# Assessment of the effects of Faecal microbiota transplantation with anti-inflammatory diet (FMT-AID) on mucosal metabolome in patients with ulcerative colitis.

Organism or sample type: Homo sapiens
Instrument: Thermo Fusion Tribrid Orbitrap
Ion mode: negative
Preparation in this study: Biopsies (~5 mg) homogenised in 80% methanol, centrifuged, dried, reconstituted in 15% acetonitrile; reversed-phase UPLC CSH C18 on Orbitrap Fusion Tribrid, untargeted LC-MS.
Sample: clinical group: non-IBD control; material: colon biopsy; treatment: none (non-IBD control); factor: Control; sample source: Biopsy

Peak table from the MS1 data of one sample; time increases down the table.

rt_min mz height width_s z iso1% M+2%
9.69 307.1917 3.6e4 14 - - -
9.69 129.9756 3.3e4 23 - - -
9.69 231.0516 2.5e4 43 - - -
9.69 171.0121 2.1e4 59 - - -
9.69 258.9160 1.9e4 25 - - -
9.69 102.9566 1.6e4 82 - - -
9.69 534.3568 1.6e4 51 - - -
9.69 214.0486 1.5e4 75 - - -
9.69 326.2339 1.5e4 9 - - -
9.69 196.0107 1.0e4 14 - - -
9.72 379.2491 8.1e4 11 1 24 -
9.72 227.1653 8.0e4 7 - - -
9.72 231.1603 7.9e4 9 - - -
9.72 506.3253 5.7e4 27 1 30 -
9.72 425.3023 5.6e4 11 1 26 -
9.72 413.2176 5.5e4 7 - - -
9.72 179.0713 3.9e4 14 - - -
9.72 453.2862 3.4e4 16 - - -
9.72 91.0132 3.4e4 39 - - -
9.72 399.2026 3.3e4 7 - - -
9.72 491.2288 2.9e4 7 - - -
9.72 741.4375 2.9e4 7 - - -
9.72 407.2804 2.3e4 17 - - -
9.72 283.2434 2.0e4 25 - - -
9.72 180.0158 1.5e4 91 - - -
9.72 525.2821 1.4e4 19 - - -
9.72 397.2234 1.1e4 7 - - -
9.72 297.1710 1.0e4 19 - - -
9.75 315.1967 1.2e5 9 1 25 -
9.75 717.4377 3.2e4 9 - - -
9.75 423.1715 2.7e4 11 - - -
9.75 229.1810 2.1e4 9 - - -
9.75 435.2870 1.9e4 16 - - -
9.75 302.6337 1.4e4 7 - - -
9.75 238.0776 1.4e4 50 - - -
9.75 518.2868 1.3e4 23 - - -
9.78 498.2458 1.2e5 7 - - -
9.78 297.1862 5.0e4 7 - - -
9.78 387.1946 2.6e4 14 - - -
9.78 307.1551 1.7e4 30 - - -
9.78 427.1583 1.3e4 18 - - -
9.78 130.9287 1.2e4 44 - - -
9.81 249.1497 1.3e5 7 - - -
9.81 535.2663 9.8e4 7 - - -
9.81 213.1497 6.3e4 11 - - -
9.81 90.9944 2.4e4 23 - - -
9.84 215.1653 9.8e4 7 - - -
9.84 267.1234 9.4e4 7 - - -
9.84 464.3020 5.8e4 7 - - -
9.84 172.9578 3.8e4 12 - - -
9.84 480.2879 3.5e4 9 - - -
9.84 218.9635 2.5e4 9 - - -
9.84 303.2206 2.2e4 18 - - -
9.84 480.4293 2.0e4 20 - - -
9.84 364.1252 1.7e4 96 - - -
9.84 495.3327 1.4e4 11 - - -
9.84 329.1970 1.1e4 9 - - -
9.84 197.1184 1.0e4 7 - - -
9.87 241.1447 6.8e4 12 - - -
9.87 451.1637 4.0e4 25 - - -
9.87 222.0773 3.7e4 7 - - -
9.87 249.1134 3.0e4 11 - - -
9.87 480.1929 2.1e4 21 - - -
9.87 381.2647 1.8e4 16 - - -
9.87 453.1595 1.7e4 14 - - -
9.87 369.1745 1.3e4 92 - - -
9.87 138.0195 9.0e3 23 - - -
9.90 257.1760 1.2e5 9 - - -
9.90 387.2867 6.8e4 7 - - -
9.90 433.1911 6.6e4 25 1 26 -
9.90 490.1664 5.7e4 25 1 26 -
9.90 580.2351 4.5e4 21 1 30 -
9.90 469.3648 3.6e4 7 - - -
9.90 616.2847 2.2e4 21 - - -
9.90 961.6281 2.0e4 16 - - -
9.90 193.0999 1.8e4 32 - - -
9.90 439.2077 1.8e4 18 - - -
9.90 449.1637 1.7e4 21 - - -
9.90 448.1558 1.4e4 18 - - -
9.90 610.2675 1.4e4 16 - - -
9.90 654.3081 1.3e4 23 - - -
9.90 325.1955 1.3e4 25 - - -
9.90 303.2463 1.2e4 16 - - -
9.90 401.1641 9.4e3 11 - - -
9.93 480.2891 4.1e4 16 - - -
9.93 690.3961 3.7e4 20 1 60 -
9.93 349.2384 3.7e4 23 - - -
9.93 313.0787 2.4e4 7 - - -
9.93 238.0722 2.4e4 7 - - -
9.93 361.2384 2.3e4 9 - - -
9.93 422.1324 1.7e4 20 - - -
9.93 432.1610 1.7e4 23 - - -
9.93 369.1839 1.6e4 20 - - -
9.93 120.0770 1.3e4 20 - - -
9.93 269.1761 1.1e4 16 - - -
9.93 281.1759 1.1e4 12 - - -
9.96 475.1977 7.6e4 7 - - -
9.96 243.1967 5.6e4 20 - - -
9.96 201.1496 4.4e4 11 - - -
9.96 343.2126 3.6e4 11 - - -
